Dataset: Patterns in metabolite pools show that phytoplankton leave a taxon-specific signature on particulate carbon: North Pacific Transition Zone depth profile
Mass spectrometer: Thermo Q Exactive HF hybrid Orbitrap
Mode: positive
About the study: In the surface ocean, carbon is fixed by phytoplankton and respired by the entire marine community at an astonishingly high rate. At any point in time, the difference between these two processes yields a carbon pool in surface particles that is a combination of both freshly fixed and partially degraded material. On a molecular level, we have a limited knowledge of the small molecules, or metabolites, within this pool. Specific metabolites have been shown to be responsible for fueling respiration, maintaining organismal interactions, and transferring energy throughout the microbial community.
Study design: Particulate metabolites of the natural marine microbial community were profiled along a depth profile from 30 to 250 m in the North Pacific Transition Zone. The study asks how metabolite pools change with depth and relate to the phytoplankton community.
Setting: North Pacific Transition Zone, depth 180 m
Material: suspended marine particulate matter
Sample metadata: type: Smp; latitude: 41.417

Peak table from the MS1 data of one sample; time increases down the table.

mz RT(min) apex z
533.800 5.00 7.0e4 -
547.816 5.00 6.2e4 -
545.817 5.00 5.1e4 -
656.755 5.00 5.0e4 -
867.340 5.00 4.9e4 -
227.532 5.00 4.3e4 -
98.080 5.00 3.2e4 -
164.107 5.00 2.9e4 -
280.264 5.02 1.1e5 -
281.821 5.02 8.2e4 -
147.978 5.02 7.3e4 -
308.197 5.02 2.7e4 -
112.059 5.03 3.4e4 -
242.284 5.03 3.4e4 -
106.066 5.06 3.4e4 -
561.700 5.06 2.9e4 -
323.175 5.06 2.7e4 -
456.885 5.08 1.3e5 -
176.118 5.08 4.7e4 -
227.531 5.08 3.6e4 -
458.883 5.09 1.2e5 -
281.888 5.09 9.4e4 -
114.067 5.11 1.5e5 -
113.084 5.11 4.3e4 -
166.109 5.11 4.1e4 -
100.051 5.11 3.6e4 -
230.103 5.11 2.9e4 -
104.107 5.12 3.6e4 -
275.104 5.12 3.4e4 -
220.133 5.12 3.2e4 -
373.962 5.14 5.4e4 -
274.274 5.14 4.2e4 -
168.088 5.14 3.6e4 -
367.952 5.14 3.5e4 -
388.197 5.14 3.3e4 -
420.332 5.14 2.8e4 -
356.938 5.15 5.5e4 -
189.002 5.15 5.0e4 -
113.060 5.15 3.5e4 -
212.895 5.15 3.5e4 -
330.264 5.15 3.3e4 -
240.123 5.15 3.2e4 -
187.004 5.17 9.3e4 -
106.053 5.17 3.8e4 -
240.171 5.17 3.8e4 -
717.127 5.17 3.5e4 -
209.129 5.18 3.3e4 -
213.094 5.20 1.3e5 -
398.994 5.20 5.8e4 -
165.139 5.20 3.7e4 -
98.097 5.20 3.1e4 -
177.055 5.20 3.0e4 -
144.077 5.21 3.9e4 -
154.086 5.21 3.6e4 -
313.176 5.23 1.6e5 -
257.165 5.23 1.1e5 -
243.149 5.23 9.0e4 -
318.170 5.23 3.9e4 -
187.097 5.23 3.9e4 -
114.055 5.23 3.8e4 -
169.134 5.23 3.1e4 -
197.129 5.24 4.1e4 -
249.185 5.24 4.0e4 -
316.285 5.24 3.7e4 -
353.353 5.24 3.7e4 -
226.180 5.24 3.6e4 -
242.284 5.24 3.4e4 -
176.093 5.24 3.3e4 -
140.071 5.24 3.1e4 -
155.118 5.26 5.1e4 -
156.102 5.26 4.6e4 -
354.051 5.26 4.2e4 -
152.118 5.26 3.9e4 -
194.075 5.26 3.6e4 -
156.113 5.26 2.9e4 -
194.104 5.26 2.7e4 -
102.055 5.27 2.7e4 -
221.096 5.29 9.8e4 -
244.133 5.29 5.4e4 -
244.119 5.29 5.0e4 -
336.326 5.29 4.6e4 -
256.264 5.29 4.3e4 -
183.113 5.29 3.6e4 -
279.159 5.30 5.0e4 -
63.058 5.30 4.6e4 -
161.082 5.30 3.0e4 -
147.055 5.32 3.9e4 -
382.201 5.32 3.9e4 -
323.175 5.32 3.5e4 -
169.108 5.32 3.5e4 -
220.133 5.32 3.0e4 -
373.093 5.34 1.6e5 -
297.160 5.34 5.2e4 -
105.045 5.34 4.3e4 -
196.145 5.34 4.1e4 -
251.985 5.34 3.6e4 -
635.687 5.34 3.4e4 -
206.129 5.34 3.4e4 -
272.150 5.34 3.2e4 -
374.229 5.34 3.1e4 -
